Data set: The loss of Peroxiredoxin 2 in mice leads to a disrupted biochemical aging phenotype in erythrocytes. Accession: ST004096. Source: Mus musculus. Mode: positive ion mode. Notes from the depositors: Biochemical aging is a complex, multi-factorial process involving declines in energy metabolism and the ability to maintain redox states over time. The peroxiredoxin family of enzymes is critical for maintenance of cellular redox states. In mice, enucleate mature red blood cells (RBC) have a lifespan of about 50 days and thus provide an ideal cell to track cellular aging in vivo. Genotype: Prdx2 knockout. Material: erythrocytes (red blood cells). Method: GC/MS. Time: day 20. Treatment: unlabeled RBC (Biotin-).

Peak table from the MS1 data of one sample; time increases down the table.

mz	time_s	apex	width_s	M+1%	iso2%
175.3	608	7.2e4	2	-	-
128.3	608	6.4e4	1	-	-
174.4	608	2.0e5	1	-	-
216.2	608	9.8e4	1	-	-
102.1	608	7.6e4	2	-	-
200.2	608	7.6e4	1	-	-
59.1	608	6.9e4	2	-	-
86.0	608	6.4e4	1	-	-
117.2	608	6.3e4	2	-	-
206.5	609	1.2e5	2	-	-
157.2	610	2.0e5	2	16	-
256.2	610	1.4e5	1	-	-
142.1	610	1.0e5	1	-	-
141.3	610	7.2e4	1	-	-
70.1	610	6.8e4	1	-	-
74.1	611	8.5e4	3	-	-
74.5	611	7.4e4	3	-	-
191.2	611	7.7e4	2	-	-
299.1	613	6.7e4	4	-	-
281.1	614	1.0e5	7	-	-
206.3	615	1.1e5	2	-	-
147.9	615	1.0e5	1	-	-
191.2	615	1.0e5	1	-	-
217.1	615	1.6e5	2	-	-
146.4	615	8.2e4	2	-	-
72.3	616	6.6e4	3	-	-
66.1	617	7.1e4	1	-	-
204.3	617	7.3e4	3	-	-
146.7	618	1.5e5	1	-	-
205.3	618	6.7e4	1	-	-
72.8	618	1.9e5	2	-	-
133.1	618	9.1e4	6	-	-
208.2	620	1.6e5	1	-	-
133.0	620	8.8e4	2	-	-
191.1	620	7.7e4	2	-	-
131.2	620	7.2e4	1	-	-
116.3	620	7.1e4	1	-	-
285.3	620	1.5e5	1	-	-
74.1	620	9.3e4	4	-	-
69.0	620	9.0e4	2	-	-
132.1	620	8.1e4	2	-	-
217.3	620	6.3e4	1	-	-
117.1	621	1.5e5	1	-	-
193.0	621	6.6e4	1	-	-
72.3	623	7.1e4	2	-	-
281.2	624	9.4e4	2	-	-
205.1	624	1.1e5	1	-	-
146.2	624	8.1e4	3	-	-
221.3	624	6.6e4	1	-	-
189.3	625	7.8e4	1	-	-
326.9	625	1.9e5	2	-	-
133.1	625	7.8e4	1	-	-
327.3	625	2.1e5	1	-	-
405.2	625	2.0e5	1	32	15
156.2	625	1.2e5	1	-	-
328.3	625	1.1e5	1	-	-
209.1	627	8.4e4	6	-	-
146.6	627	2.1e5	1	-	-
149.0	627	1.2e5	1	-	-
148.1	627	8.6e4	2	-	-
206.7	627	1.9e5	2	-	-
264.2	628	8.3e4	2	-	-
191.2	628	8.0e4	1	-	-
69.0	629	6.4e4	3	-	-
518.3	631	2.1e5	1	28	21
206.4	631	1.2e5	5	-	-
429.2	631	9.0e4	1	-	-
189.1	631	8.3e4	2	-	-
174.3	631	7.0e4	2	-	-
146.2	631	6.5e4	3	-	-
188.1	631	2.6e5	1	-	-
428.3	631	1.1e5	2	-	-
171.0	631	7.3e4	2	-	-
131.2	631	6.6e4	2	-	-
72.3	631	2.8e5	2	-	-
217.2	631	1.6e5	1	-	-
100.1	631	7.7e4	2	-	-
76.6	632	1.0e5	2	-	-
203.2	634	8.0e4	1	-	-
217.2	634	2.7e5	1	17	11
191.2	634	2.3e5	1	20	19
205.1	634	1.9e5	1	-	-
74.2	634	1.6e5	1	-	-
189.2	634	9.9e4	1	-	-
208.9	634	7.9e4	2	-	-
206.1	634	8.8e4	2	-	-
72.2	634	7.2e4	2	-	-
76.4	636	6.4e4	2	-	-
133.2	637	2.3e5	1	-	-
104.1	637	1.9e5	1	-	-
78.0	637	1.6e5	1	-	-
65.1	637	1.6e5	1	-	-
77.1	637	1.6e5	1	-	-
119.1	637	1.2e5	1	-	-
89.7	637	1.0e5	1	-	-
89.0	637	9.9e4	2	-	-
69.0	637	9.3e4	2	-	-
79.0	637	9.1e4	1	-	-
103.2	637	8.6e4	2	-	-
84.8	637	7.7e4	2	-	-
